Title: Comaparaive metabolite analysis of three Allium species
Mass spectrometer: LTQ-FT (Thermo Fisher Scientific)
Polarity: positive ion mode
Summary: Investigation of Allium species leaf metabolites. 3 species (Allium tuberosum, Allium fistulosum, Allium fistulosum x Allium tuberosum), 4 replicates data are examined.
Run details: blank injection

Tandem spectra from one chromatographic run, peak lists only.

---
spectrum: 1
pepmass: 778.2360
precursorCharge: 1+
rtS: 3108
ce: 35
peakList:
- [283.002, 15]
- [343.098, 22]
- [411.486, 13]
- [430.996, 14]
- [446.967, 24]
- [480.724, 16]
- [503.171, 14]
- [504.831, 21]
- [510.152, 21]
- [526.445, 17]
- [558.562, 25]
- [604.342, 23]
- [685.275, 18]
- [741.611, 24]
- [742.562, 100]
- [759.548, 18]
- [760.623, 66]
- [761.317, 14]

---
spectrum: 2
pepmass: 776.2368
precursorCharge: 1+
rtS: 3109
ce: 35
peakList:
- [265.069, 8]
- [266.992, 15]
- [281.082, 82]
- [296.995, 13]
- [325.017, 11]
- [341.104, 28]
- [355.095, 27]
- [370.967, 41]
- [429.080, 46]
- [444.807, 19]
- [502.384, 9]
- [502.990, 66]
- [518.676, 13]
- [553.417, 5]
- [739.638, 14]
- [740.589, 100]
- [757.639, 7]
- [758.798, 5]

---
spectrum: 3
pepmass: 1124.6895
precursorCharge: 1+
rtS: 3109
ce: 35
peakList:
- [994.625, 6]
- [995.680, 7]
- [1037.736, 3]
- [1038.702, 4]
- [1065.694, 64]
- [1066.654, 100]
- [1067.692, 6]
- [1095.656, 2]
- [1096.686, 4]
- [1105.667, 13]
- [1106.662, 27]

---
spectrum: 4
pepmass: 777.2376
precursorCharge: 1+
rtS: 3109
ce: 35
peakList:
- [281.187, 54]
- [282.157, 38]
- [326.146, 17]
- [340.944, 29]
- [355.093, 20]
- [371.287, 33]
- [429.114, 29]
- [430.029, 27]
- [503.956, 50]
- [559.147, 22]
- [623.030, 24]
- [702.517, 67]
- [720.499, 21]
- [738.350, 16]
- [740.454, 47]
- [741.607, 100]
- [758.365, 32]
- [759.491, 35]

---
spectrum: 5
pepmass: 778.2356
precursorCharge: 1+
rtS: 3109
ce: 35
peakList:
- [281.134, 31]
- [342.852, 34]
- [357.196, 24]
- [446.044, 29]
- [468.387, 27]
- [503.201, 26]
- [504.721, 41]
- [527.228, 27]
- [549.382, 28]
- [554.005, 32]
- [664.636, 27]
- [695.057, 28]
- [702.217, 38]
- [720.722, 29]
- [742.175, 88]
- [742.820, 51]
- [759.456, 100]
- [760.468, 81]

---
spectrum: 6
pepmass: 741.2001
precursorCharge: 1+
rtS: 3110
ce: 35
peakList:
- [411.212, 23]
- [473.177, 17]
- [473.801, 14]
- [548.735, 19]
- [574.300, 17]
- [575.202, 15]
- [592.478, 20]
- [617.101, 16]
- [626.642, 19]
- [627.681, 16]
- [633.469, 18]
- [648.249, 20]
- [683.579, 23]
- [695.565, 21]
- [722.429, 53]
- [723.448, 100]
- [724.498, 19]
- [725.440, 26]

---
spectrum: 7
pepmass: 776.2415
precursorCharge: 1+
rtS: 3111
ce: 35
peakList:
- [249.091, 13]
- [251.163, 8]
- [265.026, 10]
- [267.077, 18]
- [281.047, 99]
- [297.060, 13]
- [298.932, 9]
- [341.066, 27]
- [355.072, 40]
- [371.042, 46]
- [429.039, 50]
- [444.979, 41]
- [502.862, 100]
- [518.942, 12]
- [739.821, 43]
- [740.556, 86]
- [757.713, 13]
- [758.542, 9]

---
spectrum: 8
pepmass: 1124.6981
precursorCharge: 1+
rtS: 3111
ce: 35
peakList:
- [864.517, 2]
- [994.591, 5]
- [995.613, 7]
- [1037.801, 3]
- [1038.706, 3]
- [1065.639, 57]
- [1066.595, 100]
- [1067.590, 7]
- [1096.673, 3]
- [1105.587, 13]
- [1106.644, 25]

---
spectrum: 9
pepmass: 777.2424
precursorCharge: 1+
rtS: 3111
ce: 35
peakList:
- [250.982, 15]
- [281.108, 77]
- [282.214, 12]
- [341.954, 21]
- [355.175, 15]
- [370.917, 25]
- [372.058, 12]
- [428.987, 14]
- [429.836, 12]
- [482.845, 14]
- [502.902, 35]
- [503.812, 39]
- [519.815, 19]
- [702.750, 24]
- [740.538, 100]
- [741.413, 70]
- [758.356, 35]
- [759.441, 34]

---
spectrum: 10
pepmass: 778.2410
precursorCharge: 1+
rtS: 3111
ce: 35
peakList:
- [281.187, 17]
- [283.083, 51]
- [437.161, 17]
- [447.205, 30]
- [502.925, 15]
- [504.811, 33]
- [565.993, 21]
- [672.630, 16]
- [707.307, 20]
- [729.035, 17]
- [733.702, 16]
- [740.313, 24]
- [741.498, 27]
- [742.638, 71]
- [747.317, 26]
- [759.480, 100]
- [760.487, 73]
- [764.282, 16]

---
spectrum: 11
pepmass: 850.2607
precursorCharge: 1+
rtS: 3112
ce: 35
peakList:
- [251.008, 7]
- [265.058, 6]
- [267.058, 26]
- [281.067, 39]
- [325.129, 7]
- [341.078, 17]
- [355.088, 100]
- [370.975, 26]
- [429.024, 27]
- [444.931, 22]
- [503.000, 24]
- [518.846, 9]
- [813.619, 19]
- [814.576, 63]
- [830.443, 43]
- [831.355, 37]
- [832.028, 10]
- [832.725, 10]

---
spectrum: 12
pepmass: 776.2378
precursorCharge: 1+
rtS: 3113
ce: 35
peakList:
- [249.018, 5]
- [251.056, 4]
- [265.022, 10]
- [267.053, 15]
- [281.109, 65]
- [296.917, 9]
- [325.020, 7]
- [341.139, 28]
- [355.137, 19]
- [371.056, 30]
- [415.160, 5]
- [428.950, 37]
- [444.989, 23]
- [502.815, 72]
- [518.822, 11]
- [739.398, 4]
- [740.461, 100]
- [757.519, 6]

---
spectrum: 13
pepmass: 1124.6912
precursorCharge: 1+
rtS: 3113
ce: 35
peakList:
- [864.577, 2]
- [994.529, 5]
- [995.611, 6]
- [1037.803, 2]
- [1038.671, 3]
- [1065.665, 56]
- [1066.636, 100]
- [1067.677, 7]
- [1095.675, 2]
- [1096.713, 3]
- [1105.587, 13]
- [1106.647, 26]

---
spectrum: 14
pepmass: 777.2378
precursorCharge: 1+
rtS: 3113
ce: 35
peakList:
- [251.019, 28]
- [267.037, 21]
- [281.202, 50]
- [282.029, 30]
- [340.880, 22]
- [355.910, 26]
- [428.939, 20]
- [430.132, 57]
- [502.942, 42]
- [503.936, 40]
- [554.107, 30]
- [702.275, 25]
- [702.971, 27]
- [740.770, 51]
- [741.520, 87]
- [744.329, 19]
- [758.457, 39]
- [759.366, 100]

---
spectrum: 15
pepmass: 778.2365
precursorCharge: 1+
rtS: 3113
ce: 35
peakList:
- [281.162, 48]
- [283.266, 21]
- [356.249, 19]
- [373.121, 27]
- [415.000, 22]
- [426.478, 25]
- [429.063, 29]
- [464.512, 22]
- [503.974, 26]
- [524.424, 18]
- [553.525, 37]
- [574.823, 21]
- [737.089, 19]
- [741.379, 27]
- [742.499, 100]
- [745.428, 26]
- [759.578, 63]
- [760.529, 39]

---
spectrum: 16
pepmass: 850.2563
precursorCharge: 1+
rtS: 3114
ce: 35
peakList:
- [251.000, 8]
- [267.085, 24]
- [281.119, 59]
- [325.098, 8]
- [341.010, 19]
- [355.077, 100]
- [371.056, 20]
- [429.108, 33]
- [445.042, 31]
- [502.803, 21]
- [518.997, 10]
- [548.108, 10]
- [576.782, 6]
- [813.439, 12]
- [814.459, 98]
- [830.483, 60]
- [831.421, 51]
- [832.323, 13]

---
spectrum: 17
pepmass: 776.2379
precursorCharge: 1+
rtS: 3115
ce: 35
peakList:
- [249.112, 13]
- [251.156, 7]
- [267.060, 15]
- [281.045, 87]
- [296.964, 12]
- [298.687, 6]
- [325.151, 6]
- [341.077, 22]
- [355.106, 37]
- [371.077, 35]
- [429.022, 49]
- [445.005, 38]
- [502.873, 63]
- [518.839, 15]
- [739.606, 16]
- [740.571, 100]
- [758.556, 6]
- [759.398, 6]

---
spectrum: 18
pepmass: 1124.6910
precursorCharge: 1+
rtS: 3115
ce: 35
peakList:
- [994.574, 5]
- [995.551, 6]
- [1037.690, 2]
- [1038.712, 4]
- [1065.616, 56]
- [1066.607, 100]
- [1067.697, 5]
- [1095.660, 2]
- [1096.647, 4]
- [1105.807, 16]
- [1106.665, 23]

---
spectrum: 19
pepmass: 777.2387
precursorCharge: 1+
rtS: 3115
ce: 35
peakList:
- [267.123, 33]
- [281.141, 82]
- [282.169, 30]
- [342.149, 21]
- [355.159, 20]
- [371.020, 23]
- [371.958, 21]
- [429.163, 30]
- [444.911, 34]
- [502.884, 26]
- [503.782, 29]
- [645.876, 20]
- [702.380, 36]
- [740.463, 100]
- [741.402, 59]
- [744.751, 23]
- [759.477, 41]
- [760.405, 22]

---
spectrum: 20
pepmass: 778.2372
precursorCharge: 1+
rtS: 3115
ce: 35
peakList:
- [281.106, 48]
- [341.313, 24]
- [355.053, 13]
- [370.742, 22]
- [372.895, 20]
- [429.739, 12]
- [431.013, 21]
- [447.275, 16]
- [502.720, 15]
- [504.758, 47]
- [553.700, 29]
- [554.499, 15]
- [632.844, 15]
- [689.437, 13]
- [739.563, 22]
- [742.617, 100]
- [759.816, 51]
- [760.787, 24]

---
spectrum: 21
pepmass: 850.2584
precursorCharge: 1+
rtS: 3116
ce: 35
peakList:
- [251.036, 11]
- [267.142, 21]
- [281.048, 33]
- [297.045, 7]
- [325.057, 12]
- [341.072, 17]
- [355.109, 100]
- [370.895, 23]
- [428.982, 23]
- [444.926, 19]
- [502.842, 21]
- [518.875, 6]
- [576.648, 11]
- [813.687, 13]
- [814.507, 81]
- [830.470, 66]
- [831.388, 38]
- [832.588, 8]

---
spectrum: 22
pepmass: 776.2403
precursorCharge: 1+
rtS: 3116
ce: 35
peakList:
- [249.081, 7]
- [265.159, 11]
- [267.127, 19]
- [281.041, 100]
- [297.051, 13]
- [325.017, 15]
- [341.014, 18]
- [355.199, 32]
- [370.987, 37]
- [429.035, 43]
- [444.973, 32]
- [502.845, 74]
- [518.919, 15]
- [702.105, 6]
- [739.693, 22]
- [740.658, 96]
- [757.302, 6]
- [758.442, 6]

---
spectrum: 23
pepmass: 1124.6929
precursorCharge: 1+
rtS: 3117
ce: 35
peakList:
- [899.589, 2]
- [994.603, 6]
- [995.649, 7]
- [1037.653, 3]
- [1038.645, 4]
- [1065.636, 58]
- [1066.644, 100]
- [1067.674, 6]
- [1095.636, 2]
- [1096.700, 3]
- [1105.679, 12]
- [1106.676, 27]

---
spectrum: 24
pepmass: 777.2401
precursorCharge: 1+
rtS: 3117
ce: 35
peakList:
- [266.994, 29]
- [280.978, 71]
- [282.128, 42]
- [371.835, 36]
- [388.674, 20]
- [428.997, 28]
- [429.978, 33]
- [444.840, 22]
- [502.818, 22]
- [504.008, 56]
- [519.030, 19]
- [554.052, 24]
- [702.410, 28]
- [703.619, 21]
- [732.674, 21]
- [741.316, 100]
- [758.322, 49]
- [759.292, 68]

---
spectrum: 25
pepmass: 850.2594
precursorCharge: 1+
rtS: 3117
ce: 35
peakList:
- [265.055, 7]
- [267.129, 19]
- [281.020, 38]
- [297.000, 4]
- [325.040, 11]
- [341.140, 20]
- [355.125, 100]
- [371.039, 19]
- [429.003, 23]
- [444.792, 20]
- [502.898, 24]
- [576.539, 7]
- [813.308, 8]
- [813.949, 6]
- [814.590, 75]
- [830.451, 60]
- [831.537, 30]
- [832.495, 7]

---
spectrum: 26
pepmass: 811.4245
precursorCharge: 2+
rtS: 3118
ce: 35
peakList:
- [665.828, 7]
- [666.544, 7]
- [679.805, 27]
- [680.515, 29]
- [722.381, 8]
- [723.131, 9]
- [727.555, 5]
- [736.587, 100]
- [737.507, 19]
- [787.768, 8]
- [788.587, 12]
- [793.323, 6]
- [801.722, 4]
- [1065.478, 8]
- [1164.529, 18]
- [1165.549, 11]
- [1221.573, 8]
- [1222.569, 6]

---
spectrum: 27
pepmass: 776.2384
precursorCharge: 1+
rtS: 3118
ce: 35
peakList:
- [249.074, 12]
- [265.165, 13]
- [267.147, 22]
- [281.110, 100]
- [297.051, 12]
- [325.099, 11]
- [341.172, 25]
- [355.058, 33]
- [370.952, 44]
- [388.467, 8]
- [429.060, 46]
- [444.970, 44]
- [502.895, 67]
- [518.801, 20]
- [553.399, 8]
- [739.351, 9]
- [740.068, 18]
- [740.723, 88]

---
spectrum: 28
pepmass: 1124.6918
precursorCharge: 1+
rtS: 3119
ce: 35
peakList:
- [864.643, 2]
- [994.733, 5]
- [995.635, 7]
- [1038.659, 4]
- [1062.820, 2]
- [1065.816, 55]
- [1066.682, 100]
- [1067.634, 7]
- [1096.756, 4]
- [1105.656, 9]
- [1106.686, 30]

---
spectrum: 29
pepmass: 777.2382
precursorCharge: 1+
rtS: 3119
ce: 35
peakList:
- [266.937, 23]
- [281.077, 53]
- [282.170, 41]
- [342.177, 23]
- [371.019, 30]
- [372.079, 29]
- [429.142, 20]
- [430.039, 35]
- [445.148, 47]
- [502.792, 26]
- [503.784, 68]
- [702.907, 23]
- [729.683, 19]
- [739.646, 21]
- [740.446, 78]
- [741.482, 100]
- [758.437, 28]
- [759.464, 42]

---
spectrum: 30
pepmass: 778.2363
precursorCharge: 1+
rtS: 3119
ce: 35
peakList:
- [282.328, 23]
- [283.231, 15]
- [371.060, 15]
- [378.338, 17]
- [480.524, 14]
- [504.996, 23]
- [556.821, 17]
- [632.476, 16]
- [633.497, 19]
- [703.273, 26]
- [704.446, 17]
- [731.841, 34]
- [737.182, 17]
- [742.271, 100]
- [755.374, 28]
- [759.403, 69]
- [760.443, 73]
- [769.042, 19]
